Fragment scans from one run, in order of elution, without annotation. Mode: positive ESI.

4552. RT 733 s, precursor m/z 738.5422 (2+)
- 361.273|100
- 118.050|79
- 378.276|73
- 67.054|60
- 280.299|58
- 81.070|56
- 95.085|51
- 91.054|45
- 119.085|41
- 79.054|37
- 93.070|36
- 121.101|30
- 133.101|29
- 129.054|29
- 203.180|29
- 105.070|29
- 107.085|29
- 109.101|27

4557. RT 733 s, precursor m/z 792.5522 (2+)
- 184.073|100
- 651.533|58
- 57.070|22
- 95.085|22
- 67.054|16
- 81.070|16
- 71.085|15
- 91.054|15
- 93.070|14
- 79.054|14
- 85.101|12
- 131.085|10
- 69.070|10
- 109.101|10
- 97.101|9
- 119.085|9
- 105.070|9
- 83.085|8

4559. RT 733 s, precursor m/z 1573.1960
- 184.073|100
- 185.076|5
- 125.000|5
- 787.601|4
- 786.602|3

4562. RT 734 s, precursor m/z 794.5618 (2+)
- 184.073|100
- 86.096|9
- 125.000|4
- 651.533|4

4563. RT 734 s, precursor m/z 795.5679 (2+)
- 184.073|100
- 185.077|11
- 86.096|10
- 146.982|5
- 652.542|3
- 124.999|3

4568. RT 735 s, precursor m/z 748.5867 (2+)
- 184.073|100
- 86.096|8
- 605.539|5

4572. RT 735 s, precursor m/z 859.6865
- 74.096|100
- 146.981|4

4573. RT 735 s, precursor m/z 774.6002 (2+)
- 184.073|100
- 86.096|7

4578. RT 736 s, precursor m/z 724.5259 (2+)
- 361.273|100
- 81.070|47
- 364.260|47
- 95.085|46
- 266.284|42
- 67.054|41
- 119.085|33
- 93.070|33
- 79.054|33
- 91.054|32
- 133.101|31
- 105.069|29
- 107.085|29
- 129.055|21
- 121.101|21
- 203.179|20
- 69.070|19
- 131.085|19

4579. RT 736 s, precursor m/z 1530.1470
- 184.073|100
- 125.000|6
- 786.600|5

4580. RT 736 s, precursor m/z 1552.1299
- 625.516|100
- 749.508|73
- 808.581|72
- 146.982|58
- 184.073|45
- 603.534|35
- 467.255|9
- 626.521|4
- 603.446|4
- 750.503|4
- 599.499|3
- 121.101|3
- 443.117|3

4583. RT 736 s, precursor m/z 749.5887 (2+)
- 184.073|100
- 185.077|13
- 86.096|7
- 120.966|6
- 164.008|5
- 125.000|3

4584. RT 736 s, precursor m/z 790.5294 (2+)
- 184.073|100
- 649.514|37
- 120.966|35
- 164.008|34
- 185.077|32
- 186.078|26
- 605.550|13
- 95.085|9
- 86.096|9
- 341.302|7
- 71.086|7
- 187.081|6
- 627.533|6
- 81.070|6
- 57.070|5
- 85.101|5
- 747.489|4
- 125.000|4

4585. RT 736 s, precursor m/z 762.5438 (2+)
- 184.073|100
- 185.077|23
- 86.096|9
- 186.078|9
- 125.000|4

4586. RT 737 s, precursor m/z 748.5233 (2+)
- 184.073|100
- 86.096|8
- 605.539|5
- 120.966|5
- 164.008|4
- 125.000|3

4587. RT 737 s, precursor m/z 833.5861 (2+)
- 146.982|100
- 650.518|87
- 74.096|86
- 86.096|59
- 184.073|45
- 649.511|16
- 774.505|12
- 95.085|7
- 81.070|6
- 215.389|6
- 628.536|6
- 109.100|6
- 472.682|5
- 808.555|5
- 97.395|5
- 489.856|5
- 59.073|5
- 540.267|5

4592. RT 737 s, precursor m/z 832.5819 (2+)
- 649.515|100
- 146.982|100
- 86.096|48
- 773.511|12
- 627.535|11
- 184.073|8
- 341.305|8
- 95.085|8
- 91.054|5
- 81.070|5
- 71.085|5
- 489.233|5
- 85.101|4
- 67.054|3
- 93.070|3

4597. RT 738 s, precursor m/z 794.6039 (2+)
- 184.073|100
- 653.546|18
- 651.530|16
- 95.085|13
- 81.070|10
- 67.054|9
- 71.085|8
- 86.096|8
- 606.550|8
- 57.070|7
- 91.054|7
- 109.101|6
- 69.070|6
- 83.085|6
- 79.054|6
- 93.070|5
- 105.070|5
- 97.101|4

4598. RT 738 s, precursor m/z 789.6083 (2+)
- 184.073|100
- 185.077|31
- 186.078|21
- 86.096|9
- 125.000|5

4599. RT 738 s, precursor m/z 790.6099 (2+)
- 649.515|100
- 120.966|81
- 164.008|78
- 184.073|48
- 341.305|18
- 627.533|15
- 185.076|15
- 186.078|14
- 747.492|12
- 95.085|11
- 57.070|9
- 71.085|9
- 81.070|9
- 86.096|8
- 85.101|7
- 605.546|7
- 463.220|7
- 83.085|7

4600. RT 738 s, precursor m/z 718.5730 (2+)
- 184.073|100
- 577.519|15
- 86.096|7
- 95.085|5
- 57.070|4
- 81.070|4
- 71.085|3

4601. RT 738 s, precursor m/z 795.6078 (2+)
- 184.073|100
- 654.552|17
- 652.535|15
- 185.077|13
- 86.096|9
- 95.085|8
- 81.070|8
- 57.070|7
- 69.070|7
- 91.054|6
- 109.101|6
- 93.070|5
- 97.101|5
- 67.054|5
- 71.085|5
- 125.000|5
- 119.085|5
- 105.070|4

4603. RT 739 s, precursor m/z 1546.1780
- 184.073|100
- 125.000|5

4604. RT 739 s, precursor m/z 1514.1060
- 603.533|100
- 627.532|75
- 341.304|40
- 604.538|38
- 184.073|35
- 628.536|23
- 605.538|12
- 265.251|10
- 109.101|10
- 135.117|9
- 342.309|7
- 121.101|7
- 629.542|5
- 133.101|5
- 117.069|5
- 203.179|5
- 119.085|5
- 204.087|4

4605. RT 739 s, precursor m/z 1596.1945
- 184.073|100
- 125.000|5
- 810.598|4

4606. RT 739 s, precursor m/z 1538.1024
- 627.533|100
- 341.304|55
- 184.073|26
- 628.537|25
- 203.179|10
- 342.307|9
- 119.086|8
- 109.101|6
- 629.536|6
- 133.101|5
- 123.117|4
- 395.315|4
- 649.510|4
- 650.515|4
- 603.532|4
- 330.278|4
- 651.528|3
- 267.267|3

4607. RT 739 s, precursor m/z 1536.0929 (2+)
- 627.533|100
- 184.073|65
- 341.304|50
- 649.515|14
- 164.008|12
- 120.966|10
- 747.487|7
- 603.531|6
- 625.513|6
- 203.179|6
- 109.101|5
- 166.015|5
- 119.085|5
- 650.516|5
- 766.529|4
- 125.000|4
- 121.101|4
- 792.543|4

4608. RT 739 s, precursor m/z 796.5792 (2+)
- 146.981|100
- 184.073|81
- 613.515|40
- 86.096|39
- 653.543|23
- 95.085|22
- 655.554|20
- 81.070|19
- 591.531|18
- 67.054|14
- 69.070|14
- 185.076|14
- 97.101|12
- 83.085|10
- 57.070|10
- 109.101|9
- 71.085|9
- 91.054|9

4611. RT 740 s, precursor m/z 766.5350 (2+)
- 164.008|100
- 120.966|81
- 625.515|55
- 603.533|30
- 184.073|13
- 95.085|11
- 81.070|11
- 109.101|8
- 723.488|8
- 83.085|8
- 97.101|7
- 69.070|7
- 57.070|6
- 135.116|6
- 441.237|6
- 67.054|5
- 121.101|5
- 145.998|4

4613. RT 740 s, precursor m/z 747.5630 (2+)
- 604.536|100
- 95.085|30
- 606.545|29
- 81.070|26
- 184.073|23
- 67.054|22
- 83.085|18
- 69.070|16
- 109.101|15
- 97.101|13
- 57.070|12
- 121.101|12
- 55.054|9
- 135.117|8
- 265.252|8
- 93.070|8
- 111.117|7
- 71.085|7

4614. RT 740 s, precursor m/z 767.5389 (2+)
- 120.966|100
- 164.008|73
- 626.518|47
- 604.539|25
- 184.073|16
- 95.086|11
- 57.070|10
- 81.070|10
- 109.101|9
- 83.085|8
- 165.013|8
- 67.054|7
- 69.070|6
- 759.372|6
- 71.085|6
- 292.771|6
- 664.725|6
- 145.998|5

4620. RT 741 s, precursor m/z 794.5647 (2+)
- 184.073|100
- 653.547|21
- 651.527|16
- 606.552|14
- 95.085|14
- 120.966|13
- 81.070|11
- 166.015|11
- 67.054|9
- 83.085|9
- 86.096|9
- 57.070|9
- 71.086|8
- 69.070|8
- 91.054|7
- 97.101|7
- 93.070|6
- 104.107|6

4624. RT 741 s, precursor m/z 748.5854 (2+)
- 184.073|100
- 86.096|9

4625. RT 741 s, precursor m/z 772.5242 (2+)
- 184.073|100
- 629.540|89
- 342.308|61
- 95.085|47
- 343.312|45
- 57.070|44
- 341.305|38
- 81.070|35
- 120.966|31
- 91.054|31
- 71.085|30
- 164.008|30
- 67.054|27
- 119.085|24
- 93.070|22
- 85.101|21
- 83.085|20
- 109.101|19

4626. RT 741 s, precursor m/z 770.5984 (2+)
- 341.304|100
- 627.534|62
- 184.073|44
- 57.070|36
- 95.085|35
- 71.085|28
- 81.070|27
- 91.054|26
- 67.054|25
- 85.101|25
- 119.085|22
- 133.101|17
- 105.069|17
- 203.179|17
- 79.054|16
- 109.101|16
- 93.070|14
- 97.101|14

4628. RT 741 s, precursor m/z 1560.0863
- 649.515|100
- 184.073|82
- 747.491|36
- 650.518|31
- 164.008|27
- 790.536|25
- 120.966|23
- 627.528|18
- 792.543|18
- 651.529|12
- 341.304|12
- 166.015|11
- 791.538|10
- 748.498|9
- 812.527|8
- 814.517|6
- 628.539|5
- 443.252|5

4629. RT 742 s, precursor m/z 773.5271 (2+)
- 184.073|100
- 120.966|51
- 630.545|48
- 164.008|42
- 95.085|32
- 342.308|29
- 81.070|27
- 632.505|26
- 343.311|25
- 57.070|24
- 71.085|22
- 344.314|22
- 185.076|21
- 730.480|20
- 67.054|19
- 85.101|18
- 69.070|17
- 83.085|15

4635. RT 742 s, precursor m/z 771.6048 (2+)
- 628.536|100
- 184.073|88
- 342.307|70
- 341.304|65
- 95.085|54
- 81.070|47
- 57.070|46
- 71.085|43
- 91.054|32
- 67.054|30
- 119.085|29
- 85.101|24
- 105.070|22
- 109.101|22
- 79.054|20
- 93.070|20
- 83.085|20
- 97.101|19

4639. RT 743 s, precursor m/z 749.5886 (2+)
- 184.073|100
- 185.077|15
- 86.096|7
- 120.966|4
- 264.268|3
- 164.008|3

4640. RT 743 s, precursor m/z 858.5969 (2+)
- 146.982|100
- 675.529|69
- 86.096|42
- 653.548|7
- 799.519|6
- 95.085|6
- 91.054|5
- 69.070|5
- 71.073|5
- 81.070|4
- 380.342|4
- 145.101|4
- 83.085|4
- 98.764|4
- 232.451|4
- 129.161|4
- 120.977|3
- 71.085|3

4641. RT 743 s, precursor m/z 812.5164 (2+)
- 184.073|100
- 185.077|13
- 86.096|10
- 125.000|5
- 186.078|5

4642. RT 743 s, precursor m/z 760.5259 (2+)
- 184.073|100
- 86.096|7
- 125.000|4

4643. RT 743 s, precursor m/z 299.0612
- 285.027|100
- 283.049|48
- 299.062|31
- 268.995|17
- 91.057|10
- 73.047|7
- 267.017|7
- 269.071|6
- 289.351|6
- 200.881|5
- 65.977|5
- 52.010|5

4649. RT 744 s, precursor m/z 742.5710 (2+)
- 146.981|100
- 71.085|71
- 57.070|67
- 86.096|67
- 683.496|62
- 537.522|47
- 85.101|45
- 57.034|24
- 184.073|21
- 559.503|15
- 95.085|11
- 83.085|8
- 81.070|8
- 742.561|7
- 109.101|5
- 97.102|5
- 91.999|5
- 69.070|4

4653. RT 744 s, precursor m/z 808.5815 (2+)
- 146.981|100
- 625.514|47
- 86.096|33
- 603.535|15
- 749.502|10
- 184.073|8
- 95.085|7
- 83.085|5
- 81.070|5
- 808.578|4
- 109.101|4
- 67.054|4
- 97.101|4

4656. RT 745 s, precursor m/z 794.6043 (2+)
- 184.073|100
- 653.550|26
- 95.085|13
- 81.070|12
- 367.320|12
- 67.054|10
- 86.096|9
- 57.070|7
- 93.070|7
- 109.101|7
- 69.070|7
- 83.085|7
- 606.557|7
- 91.054|6
- 97.101|6
- 79.054|5
- 119.085|5
- 105.070|5

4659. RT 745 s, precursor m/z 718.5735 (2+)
- 184.073|100
- 86.096|7
- 125.000|3

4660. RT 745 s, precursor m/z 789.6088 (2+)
- 184.073|100
- 185.077|29
- 186.078|23
- 86.096|9
- 125.000|4

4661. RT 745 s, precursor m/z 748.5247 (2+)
- 184.073|100
- 120.966|26
- 164.008|20
- 705.484|13
- 607.505|12
- 279.268|8
- 95.085|7
- 465.237|7
- 86.096|7
- 67.054|6
- 81.070|6
- 121.101|5
- 93.070|5
- 107.085|5
- 109.101|4
- 264.268|4
- 605.538|4
- 83.085|4

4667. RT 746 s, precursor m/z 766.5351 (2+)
- 120.966|100
- 164.008|97
- 146.982|61
- 625.515|61
- 603.533|40
- 184.073|31
- 95.085|28
- 86.096|25
- 81.070|22
- 707.498|21
- 57.070|18
- 109.101|18
- 279.267|17
- 121.101|16
- 71.086|15
- 83.085|14
- 69.070|14
- 67.054|14

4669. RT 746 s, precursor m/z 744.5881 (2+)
- 184.073|100
- 603.533|32
- 95.085|9
- 86.096|7
- 81.070|7
- 109.101|5
- 67.054|5
- 83.085|4
- 71.085|4
- 69.070|4
- 57.070|4
- 125.000|4
- 121.101|3
- 339.289|3
- 85.101|3
- 97.101|3

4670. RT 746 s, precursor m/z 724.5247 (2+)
- 120.966|100
- 164.008|96
- 681.482|42
- 81.070|31
- 95.085|29
- 279.268|29
- 69.070|22
- 121.101|20
- 83.085|19
- 441.237|18
- 67.054|18
- 97.065|16
- 561.525|16
- 361.274|16
- 93.070|16
- 583.504|15
- 109.101|15
- 69.034|15

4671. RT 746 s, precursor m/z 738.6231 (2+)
- 236.149|100
- 738.622|75
- 500.394|70
- 474.379|40
- 361.273|39
- 482.382|30
- 456.366|24
- 378.275|21
- 280.300|19
- 95.085|17
- 81.070|17
- 67.054|16
- 91.054|16
- 93.070|16
- 144.102|15
- 119.085|15
- 105.070|12
- 79.054|11

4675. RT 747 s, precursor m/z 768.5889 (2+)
- 184.073|100
- 341.304|77
- 627.532|64
- 57.070|30
- 95.085|28
- 81.070|25
- 71.085|24
- 67.054|21
- 119.085|19
- 91.054|19
- 109.101|17
- 85.101|16
- 79.054|16
- 93.070|14
- 105.070|14
- 69.070|12
- 97.101|12
- 203.179|12

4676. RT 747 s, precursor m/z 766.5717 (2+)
- 146.982|100
- 120.966|58
- 164.008|56
- 86.096|44
- 625.517|37
- 707.497|34
- 603.532|23
- 95.086|22
- 279.268|21
- 81.070|21
- 184.073|20
- 67.054|17
- 69.070|15
- 93.070|15
- 83.086|14
- 57.070|12
- 121.101|12
- 69.033|12

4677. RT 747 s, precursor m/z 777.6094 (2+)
- 184.073|100
- 185.077|26
- 186.078|20
- 388.291|10
- 86.096|9
- 387.288|9
- 67.054|9
- 95.085|8
- 81.070|8
- 93.070|7
- 91.054|7
- 79.054|6
- 121.101|5
- 107.085|5
- 119.085|5
- 413.303|4
- 133.101|4
- 125.000|4

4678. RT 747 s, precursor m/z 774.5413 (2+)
- 184.073|100
- 86.096|9
- 125.000|3

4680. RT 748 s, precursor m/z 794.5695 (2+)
- 184.073|100
- 653.549|50
- 95.085|25
- 367.319|25
- 81.070|24
- 67.054|19
- 109.101|16
- 57.070|14
- 97.101|14
- 69.070|13
- 83.085|13
- 93.070|13
- 91.054|13
- 71.085|12
- 606.554|12
- 86.096|10
- 105.070|10
- 79.054|10

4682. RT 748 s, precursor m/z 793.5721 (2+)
- 605.549|100
- 95.085|35
- 120.966|31
- 81.070|23
- 71.085|22
- 57.070|22
- 83.085|22
- 164.008|20
- 184.073|18
- 97.101|18
- 85.101|16
- 69.070|16
- 67.054|15
- 652.537|15
- 109.101|14
- 166.015|13
- 650.521|11
- 341.304|10

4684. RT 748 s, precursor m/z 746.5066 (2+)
- 184.073|100
- 185.077|14
- 167.979|9
- 746.505|9
- 86.096|9
- 603.534|7
- 186.078|6
- 124.937|4
- 185.990|4
- 605.541|3
- 95.085|3

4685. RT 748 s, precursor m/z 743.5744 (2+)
- 146.981|100
- 57.070|74
- 71.085|52
- 85.101|50
- 684.499|50
- 86.096|49
- 538.526|48
- 184.073|28
- 57.034|21
- 743.565|17
- 72.089|10
- 95.085|9
- 560.507|9
- 87.100|7
- 312.016|7
- 110.886|6
- 83.085|6
- 97.101|6

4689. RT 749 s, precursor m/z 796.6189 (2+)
- 146.981|100
- 184.073|82
- 613.515|43
- 86.096|36
- 591.534|17
- 95.085|11
- 81.070|10
- 737.506|10
- 97.101|9
- 109.101|7
- 57.070|7
- 83.085|6
- 67.054|6
- 653.544|6
- 69.070|6
- 71.085|6
- 367.320|5
- 85.101|4

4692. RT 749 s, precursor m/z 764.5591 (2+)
- 184.073|100
- 95.085|53
- 81.070|50
- 387.290|44
- 361.272|44
- 67.054|40
- 404.292|37
- 91.054|33
- 119.085|33
- 107.085|29
- 121.101|27
- 93.070|27
- 79.054|27
- 105.070|25
- 109.101|24
- 133.101|22
- 306.316|21
- 185.076|20

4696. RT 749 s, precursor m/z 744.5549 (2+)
- 184.073|100
- 86.096|7

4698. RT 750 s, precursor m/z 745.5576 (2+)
- 184.073|100
- 185.077|13
- 86.096|9
- 124.999|4

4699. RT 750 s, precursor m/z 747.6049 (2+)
- 184.073|100
- 185.077|16
- 86.096|8
- 167.979|6
- 186.078|4
- 125.000|3

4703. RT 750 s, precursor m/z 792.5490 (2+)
- 120.966|100
- 164.008|83
- 651.530|69
- 184.073|49
- 649.515|27
- 95.085|26
- 81.070|26
- 629.549|24
- 71.085|22
- 67.054|22
- 166.015|21
- 57.070|21
- 86.096|20
- 83.085|19
- 109.101|18
- 146.981|18
- 605.543|15
- 97.101|14

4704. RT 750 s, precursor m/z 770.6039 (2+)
- 184.073|100
- 629.548|44
- 95.085|27
- 81.070|20
- 67.054|13
- 109.101|13
- 69.070|12
- 341.304|12
- 83.085|11
- 57.070|10
- 86.096|10
- 627.533|9
- 71.085|8
- 97.101|8
- 93.069|7
- 121.101|6
- 123.117|5
- 79.054|5

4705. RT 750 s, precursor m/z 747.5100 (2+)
- 184.073|100
- 185.077|16
- 86.096|7
- 747.508|3
- 125.000|3

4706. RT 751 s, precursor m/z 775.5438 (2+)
- 184.073|100
- 185.077|12
- 86.096|7
- 125.000|3

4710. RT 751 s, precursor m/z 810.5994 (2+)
- 184.073|100
- 86.096|9
- 125.000|3
- 146.982|3

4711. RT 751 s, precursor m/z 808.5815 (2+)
- 146.981|100
- 625.515|45
- 184.073|44
- 86.096|41
- 603.534|16
- 95.085|8
- 81.070|7
- 67.054|6
- 749.504|5
- 83.085|4
- 69.070|4
- 109.101|4
- 808.571|4
- 97.101|4
- 71.073|3

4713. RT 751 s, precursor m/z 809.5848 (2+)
- 184.073|100
- 146.982|66
- 626.518|27
- 86.096|25
- 604.536|7
- 124.999|5
- 750.508|5
- 81.069|4
- 95.085|4
- 625.513|4

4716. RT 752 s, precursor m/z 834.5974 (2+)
- 146.981|100
- 651.530|60
- 184.073|42
- 86.096|33
- 629.548|19
- 775.520|11
- 95.085|9
- 69.070|7
- 81.070|7
- 67.054|7
- 97.101|5
- 109.101|5
- 651.428|4
- 834.589|4
- 83.085|4
- 71.073|3
- 467.251|3
- 123.117|3

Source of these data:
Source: Homo sapiens
Instrument: Thermo Q Exactive Orbitrap
Preparation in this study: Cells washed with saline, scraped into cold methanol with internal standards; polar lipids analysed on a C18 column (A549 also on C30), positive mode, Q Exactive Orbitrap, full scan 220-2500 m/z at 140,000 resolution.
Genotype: wild type
Time: 24 hours
Material: lung cancer cells
Strain: A549
Treatment: 13C3 serine tracer
Method: reversed phase C18, positive mode
Dataset: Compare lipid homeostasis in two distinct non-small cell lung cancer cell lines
